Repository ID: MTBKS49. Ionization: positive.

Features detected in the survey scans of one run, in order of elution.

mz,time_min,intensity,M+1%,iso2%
585.432,14.80,1.2e2,-,-
688.290,14.80,7.9e1,-,-
787.463,14.80,7.8e1,-,-
641.274,14.80,6.8e1,-,-
732.543,14.80,5.6e1,-,-
816.437,14.81,1.4e2,-,-
463.329,14.81,8.3e1,-,-
607.372,14.81,7.9e1,-,-
712.446,14.81,5.5e1,-,-
965.522,14.82,1.5e2,62,29
685.275,14.82,1.3e2,70,-
270.274,14.82,1.2e2,-,-
618.418,14.82,7.8e1,-,-
717.399,14.82,7.0e1,-,-
649.392,14.82,6.9e1,-,-
658.285,14.82,6.8e1,-,-
383.247,14.82,5.7e1,-,-
703.274,14.82,8.8e1,57,-
660.292,14.82,6.0e1,-,-
965.530,14.83,1.6e2,58,27
960.569,14.83,1.0e2,-,-
149.020,14.84,7.9e1,-,-
798.501,14.84,6.6e1,-,-
836.461,14.84,5.9e1,-,-
780.525,14.85,1.2e2,-,-
659.295,14.85,1.1e2,-,-
609.435,14.86,1.3e2,-,-
653.273,14.86,7.6e1,-,-
717.389,14.87,8.5e1,-,-
703.283,14.87,7.1e1,-,-
762.470,14.87,1.2e2,70,-
960.561,14.87,5.6e1,-,-
177.051,14.88,7.1e1,-,-
284.276,14.88,5.9e1,-,-
555.356,14.88,5.4e1,-,-
820.467,14.89,1.8e2,42,-
806.521,14.89,1.2e2,60,-
243.879,14.90,8.6e1,-,-
409.190,14.90,7.6e1,-,-
843.500,14.90,6.9e1,-,-
718.398,14.90,5.9e1,-,-
767.472,14.90,5.5e1,-,-
828.526,14.91,1.4e2,-,-
792.506,14.91,8.4e1,-,-
743.431,14.91,8.1e1,-,-
725.342,14.91,7.2e1,-,-
665.400,14.91,6.2e1,-,-
828.515,14.92,1.3e2,-,-
608.262,14.92,1.0e2,-,-
354.324,14.92,7.9e1,-,-
848.508,14.92,6.9e1,-,-
432.208,14.92,5.7e1,-,-
182.958,14.92,5.5e1,-,-
861.477,14.93,2.1e2,53,-
633.397,14.93,2.0e2,43,-
798.516,14.93,1.8e2,-,-
842.534,14.93,1.6e2,-,-
868.556,14.93,1.0e2,44,-
787.486,14.93,1.0e2,64,-
643.437,14.93,9.7e1,-,-
826.539,14.93,9.7e1,-,-
821.452,14.93,9.5e1,-,-
907.506,14.93,6.4e1,-,-
712.440,14.93,5.5e1,-,-
489.346,14.93,2.1e2,35,-
651.405,14.93,1.2e2,-,-
965.494,14.93,1.0e2,78,-
649.392,14.93,8.3e1,-,-
925.469,14.93,8.0e1,-,-
647.395,14.93,7.8e1,-,-
756.514,14.93,6.5e1,-,-
836.455,14.93,5.9e1,-,-
902.474,14.93,5.7e1,-,-
968.549,14.93,5.4e1,-,-
905.470,14.94,1.4e2,-,-
515.352,14.94,1.2e2,-,-
692.435,14.94,1.1e2,-,-
813.509,14.94,9.9e1,-,-
921.463,14.94,9.4e1,-,-
960.536,14.94,8.4e1,-,-
513.233,14.95,1.7e2,59,-
335.248,14.95,1.2e2,-,-
989.006,14.95,9.7e1,94,-
754.482,14.95,8.9e1,-,-
979.506,14.95,6.8e1,124,-
1030.597,14.95,5.4e1,-,-
1014.620,14.96,1.6e2,64,-
547.386,14.96,1.1e2,54,-
569.412,14.96,8.4e1,-,-
464.198,14.96,5.7e1,-,-
791.496,14.96,5.5e1,-,-
1000.596,14.97,1.2e2,-,-
625.405,14.97,1.0e2,-,-
1229.509,14.97,7.1e1,-,-
691.247,14.97,5.7e1,-,-
651.237,14.98,1.8e2,-,-
1263.497,14.98,1.4e2,87,40
1264.499,14.98,1.3e2,44,-
893.472,14.98,9.6e1,89,-
659.228,14.98,9.1e1,67,-
